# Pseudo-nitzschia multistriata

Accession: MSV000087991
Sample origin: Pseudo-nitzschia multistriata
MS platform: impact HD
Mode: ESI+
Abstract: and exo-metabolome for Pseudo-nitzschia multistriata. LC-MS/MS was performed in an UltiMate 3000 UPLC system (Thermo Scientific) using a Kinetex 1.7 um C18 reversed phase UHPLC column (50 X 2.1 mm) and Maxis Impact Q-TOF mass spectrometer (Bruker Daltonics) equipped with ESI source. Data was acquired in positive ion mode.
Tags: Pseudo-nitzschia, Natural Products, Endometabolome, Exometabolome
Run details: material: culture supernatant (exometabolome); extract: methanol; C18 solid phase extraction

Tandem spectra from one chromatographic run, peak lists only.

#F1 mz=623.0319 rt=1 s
Peak: 623.0327 / 100; Peak: 540.0032 / 85; Peak: 477.9839 / 31
Peak: 558.0139 / 30; Peak: 393.9603 / 19; Peak: 475.9880 / 17
Peak: 455.9805 / 16; Peak: 413.9685 / 11; Peak: 415.9641 / 10
Peak: 541.0051 / 10; Peak: 331.9395 / 9; Peak: 351.9465 / 6
Peak: 457.9765 / 5; Peak: 289.9259 / 5; Peak: 353.9428 / 4
Peak: 559.0179 / 4; Peak: 478.9825 / 3; Peak: 269.9170 / 3

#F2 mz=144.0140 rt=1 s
Peak: 112.9903 / 100; Peak: 111.9819 / 35; Peak: 126.0000 / 24
Peak: 144.0135 / 22; Peak: 113.9925 / 6; Peak: 114.9858 / 5
Peak: 84.9674 / 4; Peak: 98.9837 / 3; Peak: 70.9458 / 3

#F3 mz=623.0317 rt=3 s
Peak: 623.0313 / 100; Peak: 540.0028 / 86; Peak: 477.9832 / 34
Peak: 558.0141 / 29; Peak: 475.9876 / 18; Peak: 393.9607 / 17
Peak: 455.9790 / 16; Peak: 413.9674 / 12; Peak: 415.9627 / 10
Peak: 541.0054 / 10; Peak: 331.9401 / 9; Peak: 289.9260 / 6
Peak: 351.9476 / 6; Peak: 457.9769 / 5; Peak: 287.9294 / 5
Peak: 478.9818 / 4; Peak: 353.9435 / 4; Peak: 559.0162 / 4

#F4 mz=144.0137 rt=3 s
Peak: 112.9904 / 100; Peak: 111.9821 / 35; Peak: 144.0131 / 25
Peak: 125.9993 / 24; Peak: 113.9953 / 7

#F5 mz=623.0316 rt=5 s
Peak: 623.0315 / 100; Peak: 540.0027 / 92; Peak: 477.9834 / 33
Peak: 558.0145 / 28; Peak: 475.9883 / 20; Peak: 393.9605 / 19
Peak: 455.9804 / 16; Peak: 415.9637 / 12; Peak: 541.0056 / 11
Peak: 413.9684 / 11; Peak: 331.9395 / 9; Peak: 351.9466 / 6
Peak: 289.9258 / 6; Peak: 457.9764 / 6; Peak: 290.9107 / 4
Peak: 287.9294 / 4; Peak: 353.9438 / 4; Peak: 373.9518 / 4

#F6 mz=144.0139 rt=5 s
Peak: 112.9904 / 100; Peak: 111.9821 / 41; Peak: 125.9996 / 29
Peak: 144.0144 / 25; Peak: 113.9942 / 13; Peak: 114.9887 / 4

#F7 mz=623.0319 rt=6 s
Peak: 623.0319 / 100; Peak: 540.0030 / 87; Peak: 477.9835 / 33
Peak: 558.0143 / 31; Peak: 393.9600 / 20; Peak: 475.9875 / 19
Peak: 455.9819 / 18; Peak: 413.9675 / 14; Peak: 415.9640 / 11
Peak: 331.9409 / 10; Peak: 541.0051 / 8; Peak: 351.9469 / 7
Peak: 289.9247 / 6; Peak: 457.9750 / 5; Peak: 559.0181 / 4
Peak: 287.9300 / 4; Peak: 353.9436 / 4; Peak: 269.9172 / 4
Peak: 395.9555 / 4; Peak: 329.9441 / 3; Peak: 478.9833 / 3

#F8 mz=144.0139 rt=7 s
Peak: 112.9898 / 100; Peak: 111.9817 / 36; Peak: 144.0142 / 31
Peak: 126.0001 / 26; Peak: 80.0033 / 7; Peak: 113.9952 / 6

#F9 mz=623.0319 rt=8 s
Peak: 623.0328 / 100; Peak: 540.0028 / 92; Peak: 477.9841 / 34
Peak: 558.0135 / 31; Peak: 475.9881 / 21; Peak: 393.9608 / 19
Peak: 455.9802 / 18; Peak: 415.9640 / 12; Peak: 413.9689 / 12
Peak: 541.0058 / 11; Peak: 331.9401 / 9; Peak: 351.9480 / 7
Peak: 289.9249 / 5; Peak: 353.9438 / 5; Peak: 457.9784 / 5
Peak: 559.0181 / 4; Peak: 478.9834 / 4; Peak: 287.9299 / 4

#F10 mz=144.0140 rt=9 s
Peak: 112.9900 / 100; Peak: 144.0137 / 32; Peak: 111.9817 / 31
Peak: 126.0000 / 21; Peak: 113.9928 / 8; Peak: 96.9672 / 6
Peak: 98.9847 / 5; Peak: 84.9671 / 4

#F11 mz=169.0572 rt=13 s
Peak: 136.9948 / 100; Peak: 118.9808 / 62; Peak: 122.9761 / 41
Peak: 104.9626 / 39; Peak: 84.9145 / 32; Peak: 138.9925 / 25
Peak: 86.9488 / 22; Peak: 100.9668 / 20; Peak: 160.0143 / 19
Peak: 120.9800 / 18; Peak: 137.9965 / 15; Peak: 68.9345 / 12
Peak: 139.9697 / 12; Peak: 127.9831 / 11; Peak: 145.9961 / 10
Peak: 102.9297 / 9; Peak: 123.9856 / 8; Peak: 119.9850 / 8
Peak: 121.9549 / 6; Peak: 120.9440 / 6; Peak: 141.9999 / 6
Peak: 124.9748 / 6

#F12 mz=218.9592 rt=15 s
Peak: 123.0422 / 100; Peak: 217.0805 / 48; Peak: 110.0314 / 45
Peak: 160.0805 / 44; Peak: 161.0508 / 38; Peak: 80.9989 / 36
Peak: 160.0526 / 31; Peak: 174.1024 / 28; Peak: 122.0342 / 26
Peak: 146.0591 / 26; Peak: 175.0681 / 23; Peak: 132.0292 / 23
Peak: 169.0742 / 22; Peak: 162.0596 / 22; Peak: 148.0528 / 21
Peak: 202.0953 / 20; Peak: 132.9958 / 20; Peak: 148.9774 / 19
Peak: 163.0612 / 17; Peak: 189.0832 / 17; Peak: 150.0706 / 17
Peak: 124.0406 / 16
